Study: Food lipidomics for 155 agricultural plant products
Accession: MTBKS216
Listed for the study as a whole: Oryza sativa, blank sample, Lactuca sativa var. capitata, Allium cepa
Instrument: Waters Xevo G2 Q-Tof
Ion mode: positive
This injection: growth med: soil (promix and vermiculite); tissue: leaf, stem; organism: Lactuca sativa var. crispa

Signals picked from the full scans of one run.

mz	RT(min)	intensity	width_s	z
156.155	0.26	4.9e2	2	-
325.117	0.26	4.2e2	4	-
241.086	0.26	3.9e2	3	-
198.093	0.26	3.8e2	2	-
249.102	0.26	3.7e2	2	-
191.140	0.26	3.7e2	2	-
331.083	0.27	9.7e2	3	-
184.086	0.27	6.3e2	2	-
409.152	0.27	5.6e2	2	-
170.065	0.27	4.5e2	5	-
462.248	0.27	3.4e2	4	-
194.115	0.27	3.3e2	2	-
259.023	0.27	1.5e3	2	-
197.116	0.27	5.8e2	3	-
221.026	0.27	5.0e2	3	-
307.074	0.27	4.8e2	2	-
566.171	0.27	3.2e2	4	-
130.161	0.27	3.2e2	5	-
180.088	0.27	1.5e3	3	-
157.083	0.27	8.0e2	2	-
138.058	0.27	5.6e2	3	-
293.047	0.27	5.4e2	5	-
148.114	0.27	4.5e2	2	-
303.077	0.27	4.2e2	2	-
417.143	0.27	3.9e2	3	-
289.039	0.27	3.7e2	2	-
251.185	0.28	7.5e2	2	-
163.060	0.28	7.3e2	3	-
195.123	0.28	6.6e2	5	-
451.173	0.28	6.1e2	2	-
734.246	0.28	5.0e2	3	-
233.079	0.28	4.9e2	2	-
491.102	0.28	4.1e2	1	-
410.174	0.28	3.2e2	2	-
463.141	0.28	3.2e2	3	-
243.046	0.28	1.0e3	1	-
426.160	0.28	5.8e2	3	-
191.148	0.28	5.2e2	2	-
293.059	0.28	4.1e2	1	-
130.095	0.28	3.6e2	3	-
229.037	0.28	3.3e2	2	-
189.040	0.29	1.2e3	3	-
172.139	0.29	6.4e2	2	-
411.146	0.29	1.7e3	4	-
132.102	0.29	6.5e2	1	-
182.190	0.29	5.9e2	1	-
261.113	0.29	4.5e2	2	-
277.107	0.29	4.0e2	5	-
305.059	0.30	1.1e3	4	-
327.210	0.30	6.3e2	2	-
289.094	0.31	8.7e2	2	-
413.161	0.31	8.5e2	3	-
451.169	0.31	7.3e2	3	-
207.135	0.31	6.9e2	3	-
180.091	0.31	6.3e2	2	-
430.237	0.31	6.3e2	2	-
393.182	0.31	5.8e2	3	-
413.103	0.31	4.0e2	2	-
427.172	0.31	9.1e2	4	-
357.145	0.31	7.7e2	4	-
489.189	0.31	6.0e2	3	-
238.097	0.31	4.5e2	3	-
195.136	0.31	4.5e2	2	-
151.097	0.31	4.5e2	2	-
207.143	0.31	3.5e2	2	-
755.172	0.31	6.9e2	3	-
247.044	0.31	6.3e2	2	-
155.108	0.31	5.5e2	3	-
190.956	0.31	5.4e2	2	-
204.058	0.31	5.1e2	4	-
167.106	0.31	4.8e2	2	-
227.129	0.31	4.6e2	2	-
225.108	0.31	4.4e2	3	-
135.103	0.31	4.3e2	3	-
211.095	0.31	4.2e2	2	-
235.087	0.31	3.4e2	2	-
365.106	0.32	1.5e3	2	-
200.071	0.32	1.4e3	5	-
409.164	0.32	1.4e3	3	-
565.168	0.32	8.7e2	2	-
487.109	0.32	3.3e2	2	-
202.124	0.32	1.3e3	3	-
389.171	0.32	1.2e3	5	-
225.152	0.32	1.1e3	2	-
235.163	0.32	8.7e2	1	-
217.073	0.32	7.8e2	2	-
188.960	0.32	5.7e2	4	-
473.227	0.32	5.3e2	1	-
393.199	0.32	4.6e2	1	-
298.099	0.32	4.1e2	3	-
277.116	0.32	4.0e2	2	-
413.124	0.32	4.0e2	3	-
251.162	0.32	3.8e2	3	-
471.216	0.32	3.7e2	1	-
734.262	0.32	3.2e2	3	-
208.135	0.33	1.3e3	6	-
191.145	0.33	4.5e2	4	-
172.133	0.33	4.2e2	3	-
247.129	0.33	3.6e2	2	-
430.181	0.33	8.2e2	5	-
412.140	0.33	4.1e2	2	-
417.173	0.33	3.7e2	2	-
431.247	0.33	3.6e2	2	-
163.131	0.33	3.2e2	2	-
565.175	0.34	8.6e2	2	-
209.155	0.34	7.6e2	2	-
311.181	0.34	4.2e2	4	-
197.118	0.34	1.4e3	3	-
411.151	0.34	1.3e3	2	-
259.096	0.34	1.2e3	7	-
200.067	0.34	8.3e2	2	-
400.201	0.34	6.8e2	5	-
210.153	0.34	4.4e2	1	-
269.177	0.34	3.9e2	2	-
233.154	0.34	3.8e2	4	-
139.112	0.34	3.2e2	3	-
189.036	0.34	6.0e2	1	-
211.134	0.34	5.1e2	2	-
167.111	0.34	4.2e2	2	-
643.293	0.34	3.6e2	3	-
133.104	0.34	3.4e2	2	-
237.151	0.34	3.2e2	2	-
173.119	0.35	4.3e2	4	-
643.271	0.35	4.1e2	2	-
165.122	0.35	3.5e2	2	-
351.216	0.35	3.2e2	2	-
147.932	0.35	1.0e3	2	-
227.160	0.35	5.0e2	4	-
265.182	0.35	3.2e2	3	-
225.148	0.36	1.4e3	3	-
208.132	0.36	1.2e3	3	-
215.166	0.36	6.0e2	3	-
213.150	0.36	4.7e2	2	-
188.107	0.36	3.4e2	3	-
271.192	0.36	1.5e3	5	-
171.148	0.37	1.2e3	5	-
226.175	0.37	9.2e2	3	-
149.931	0.37	5.7e2	2	-
172.152	0.37	5.5e2	3	-
275.202	0.37	3.7e2	4	-
127.112	0.37	3.3e2	2	-
226.183	0.37	7.2e2	2	-
734.247	0.37	4.2e2	3	-
197.117	0.38	8.8e2	2	-
293.207	0.38	5.8e2	2	-
197.003	0.38	4.4e2	5	-
199.171	0.38	3.2e2	5	-
149.928	0.38	6.1e2	2	-
227.179	0.38	4.1e2	2	-
182.983	0.38	3.5e2	3	-
271.189	0.39	1.0e3	2	-
180.145	0.39	6.7e2	5	-
163.114	0.39	3.3e2	5	-
289.183	0.39	3.2e2	2	-
241.135	0.39	7.0e2	2	-
170.129	0.39	4.7e2	6	-
198.159	0.40	4.2e2	3	-
225.144	0.40	9.5e2	3	-
291.192	0.40	5.7e2	4	-
311.187	0.40	5.5e2	2	-
213.145	0.41	3.7e2	4	-
151.114	0.41	3.6e2	2	-
161.132	0.41	1.4e3	8	-
271.184	0.41	7.4e2	3	-
130.065	0.41	3.6e2	2	-
141.092	0.42	3.7e2	1	-
226.180	0.42	8.4e2	4	-
195.142	0.42	5.6e2	3	-
207.161	0.42	3.3e2	2	-
291.196	0.43	6.0e2	2	-
149.128	0.43	3.2e2	2	-
275.198	0.43	4.8e2	3	-
139.049	0.43	3.3e2	1	-
215.161	0.44	4.6e2	3	-
209.154	0.45	3.4e2	2	-
195.137	0.46	1.1e3	2	-
182.124	0.46	5.1e2	1	-
199.178	0.47	6.6e2	4	-
182.116	0.47	5.3e2	1	-
200.138	0.47	4.4e2	2	-
170.125	0.47	3.5e2	4	-
207.162	0.48	3.4e2	2	-
149.022	0.48	3.8e2	10	-
215.165	0.49	4.0e2	3	-
163.110	0.49	4.0e2	1	-
182.127	0.50	3.3e2	2	-
177.054	0.50	3.3e2	3	-
188.957	0.50	6.3e2	4	-
197.001	0.50	4.5e2	3	-
171.139	0.50	4.3e2	2	-
195.137	0.51	5.6e2	2	-
237.142	0.51	4.3e2	1	-
146.978	0.51	3.5e2	3	-
170.124	0.55	4.4e2	2	-
195.132	0.55	3.6e2	2	-
187.144	0.55	3.3e2	2	-
147.929	0.55	4.3e2	2	-
197.003	0.56	3.8e2	2	-
275.202	0.56	4.5e2	4	-
170.127	0.56	3.7e2	3	-
275.197	0.57	5.2e2	2	-
147.932	0.57	4.9e2	2	-
146.979	0.57	7.4e2	1	-
181.126	0.57	4.8e2	2	-
267.186	0.58	3.3e2	2	-
149.930	0.58	8.3e2	10	-
188.963	0.58	4.5e2	3	-
139.046	0.60	3.8e2	2	-
249.208	0.60	7.0e2	4	-
182.981	0.60	3.4e2	2	-
269.202	0.61	4.1e2	3	-
144.981	0.61	1.1e3	9	-
257.190	0.61	3.3e2	2	-
118.085	0.61	5.6e2	4	-
197.001	0.62	5.6e2	2	-
147.929	0.63	7.6e2	6	-
149.933	0.64	5.4e2	2	-
267.191	0.65	3.6e2	2	-
188.960	0.66	5.7e2	4	-
147.933	0.66	6.0e2	5	-
190.962	0.67	3.5e2	3	-
288.292	0.68	6.4e2	3	-
214.152	0.70	5.6e2	2	-
182.124	0.70	3.6e2	4	-
147.931	0.71	8.4e2	2	-
171.150	0.71	4.3e2	3	-
271.143	0.71	3.2e2	3	-
170.128	0.73	5.3e2	7	-
295.223	0.74	3.3e2	2	-
288.288	0.74	9.3e2	3	-
299.083	0.74	8.0e2	2	-
214.151	0.74	4.2e2	3	-
144.982	0.76	9.1e2	4	-
277.181	0.76	3.7e2	2	-
118.086	0.77	4.8e2	2	-
197.002	0.77	4.7e2	5	-
299.086	0.78	1.0e3	5	-
190.953	0.78	6.1e2	5	-
269.203	0.79	9.7e2	4	-
268.190	0.79	8.7e2	4	-
190.958	0.80	5.9e2	1	-
227.063	0.80	5.8e2	2	-
196.998	0.80	4.4e2	4	-
267.185	0.82	1.4e3	2	-
144.980	0.82	9.8e2	3	-
227.067	0.82	5.2e2	3	-
288.289	0.83	1.1e3	3	-
267.181	0.83	1.0e3	1	-
147.932	0.84	8.2e2	2	-
146.980	0.85	5.3e2	4	-
294.209	0.86	4.0e2	3	-
118.083	0.86	4.0e2	3	-
153.126	0.86	3.5e2	2	-
147.929	0.87	5.8e2	3	-
170.127	0.87	5.3e2	4	-
275.203	0.87	4.4e2	4	-
190.955	0.88	6.2e2	4	-
228.167	0.89	9.6e2	2	-
209.187	0.89	5.0e2	2	-
213.183	0.91	5.0e2	2	-
188.963	0.91	3.6e2	3	-
299.172	0.92	8.7e2	3	-
147.932	0.92	7.1e2	2	-
188.958	0.92	5.7e2	6	-
197.001	0.93	3.6e2	2	-
153.128	0.93	3.5e2	3	-
155.972	0.94	4.6e2	3	-
144.981	0.94	9.6e2	7	-
209.186	0.94	4.0e2	2	-
147.929	0.95	6.8e2	2	-
146.982	0.95	3.3e2	2	-
269.253	0.96	4.3e2	3	-
294.211	0.96	4.3e2	2	-
599.420	0.96	3.6e2	4	-
221.116	0.98	4.9e2	6	-
149.929	0.98	6.1e2	3	-
299.173	0.99	9.9e2	2	-
149.024	0.99	4.2e2	4	-
277.182	1.01	3.2e2	2	-
149.931	1.01	7.4e2	3	-
170.129	1.02	5.3e2	4	-
294.212	1.02	3.8e2	3	-
118.086	1.03	5.0e2	2	-
188.956	1.03	8.7e2	5	-
688.484	1.06	3.6e2	2	-
149.928	1.07	7.8e2	2	-
199.132	1.07	3.6e2	2	-
190.958	1.08	6.6e2	10	-
146.979	1.08	4.1e2	1	-
601.428	1.09	3.3e2	4	-
147.930	1.10	7.3e2	5	-
146.983	1.10	3.8e2	6	-
118.083	1.10	3.5e2	3	-
170.133	1.10	6.2e2	2	-
391.277	1.13	4.6e2	2	-
118.089	1.14	5.9e2	4	-
600.411	1.15	1.2e3	8	-
299.216	1.15	3.3e2	2	-
147.934	1.16	7.9e2	7	-
197.004	1.16	4.3e2	2	-
149.933	1.16	8.7e2	8	-
277.219	1.16	5.6e2	2	-
453.284	1.17	3.8e2	2	-
188.962	1.18	8.3e2	3	-
235.171	1.18	5.2e2	2	-
299.222	1.20	3.9e2	3	-
207.162	1.20	3.2e2	2	-
695.413	1.21	3.6e2	2	-
391.264	1.21	4.4e2	4	-
146.981	1.21	4.3e2	3	-
694.407	1.22	8.5e2	2	1
144.980	1.22	7.0e2	2	-
694.380	1.22	4.0e2	2	-
601.417	1.23	5.4e2	2	-
277.216	1.23	3.9e2	3	-
197.001	1.23	5.0e2	3	-
188.960	1.24	7.7e2	3	-
699.353	1.25	7.3e2	2	1
144.987	1.25	5.1e2	12	-
170.130	1.25	3.8e2	6	-
497.317	1.26	4.5e2	3	-
129.103	1.26	3.5e2	10	-
299.220	1.26	7.0e2	5	-
197.005	1.26	3.6e2	6	-
265.145	1.28	1.3e3	5	-
123.083	1.28	4.4e2	4	-
694.389	1.29	1.0e3	7	-
150.028	1.30	1.2e3	6	1
599.394	1.30	8.2e2	4	-
167.039	1.30	4.8e2	5	-
181.127	1.30	4.6e2	7	-
251.130	1.30	3.2e2	5	-
191.074	1.31	7.0e2	7	-
146.984	1.31	3.4e2	5	-
167.035	1.32	4.1e2	4	-
383.252	1.34	4.7e2	2	-
601.422	1.34	6.6e2	5	-
144.983	1.34	5.5e2	4	-
147.933	1.35	7.0e2	8	-
699.360	1.35	8.4e2	2	-
694.404	1.36	1.2e3	8	1
190.960	1.36	8.5e2	15	-
282.171	1.36	7.2e2	6	-
353.272	1.36	6.0e2	6	-
205.092	1.37	4.1e2	1	-
170.132	1.37	4.0e2	3	-
291.255	1.37	3.6e2	1	-
182.990	1.37	3.3e2	5	-
316.321	1.38	4.0e2	5	-
118.090	1.38	3.6e2	3	-
147.929	1.39	7.7e2	2	-
999.298	1.39	1.2e3	5	-
207.167	1.40	3.9e2	2	-
601.429	1.41	8.7e2	3	-
171.150	1.41	5.8e2	1	-
1003.071	1.41	4.5e2	2	-
1332.389	1.41	4.2e2	3	1
170.128	1.41	3.7e2	4	-
147.934	1.41	1.2e3	2	-
1333.068	1.42	3.8e2	4	-
602.404	1.42	3.8e2	1	-
519.328	1.42	1.1e3	7	-
599.408	1.43	1.2e3	6	-
601.421	1.43	8.8e2	5	-
170.132	1.43	4.1e2	3	-
1003.313	1.43	7.4e2	3	-
1332.745	1.43	5.1e2	2	-
1003.554	1.43	4.0e2	4	-
1001.068	1.43	3.9e2	2	-
144.982	1.43	5.7e2	6	-
476.274	1.43	4.6e2	3	-
316.278	1.45	6.0e2	3	-
1000.787	1.45	5.9e2	2	-
1003.051	1.45	3.5e2	3	-
600.403	1.45	3.7e2	2	-
181.125	1.45	3.6e2	2	-
313.236	1.46	7.5e2	9	-
188.955	1.46	5.6e2	2	-
618.426	1.47	5.5e2	4	-
752.455	1.47	4.0e2	1	-
170.126	1.47	3.3e2	3	-
600.414	1.47	6.5e2	1	-
519.323	1.47	5.2e2	4	-
602.425	1.47	4.5e2	4	-
410.274	1.48	9.5e2	2	-
319.297	1.48	7.8e2	2	-
129.102	1.48	3.6e2	2	-
277.215	1.48	3.4e2	1	-
279.233	1.48	5.6e2	2	-
149.028	1.48	4.8e2	1	-
1052.635	1.49	4.3e2	3	-
1051.616	1.50	8.1e2	3	-
336.259	1.50	4.6e2	5	-
599.403	1.50	4.4e2	8	-
262.231	1.50	4.4e2	4	-
832.613	1.51	7.3e2	4	-
262.219	1.51	3.2e2	4	-
546.363	1.52	1.3e3	4	-
618.409	1.53	5.4e2	2	-
391.262	1.53	3.8e2	5	-
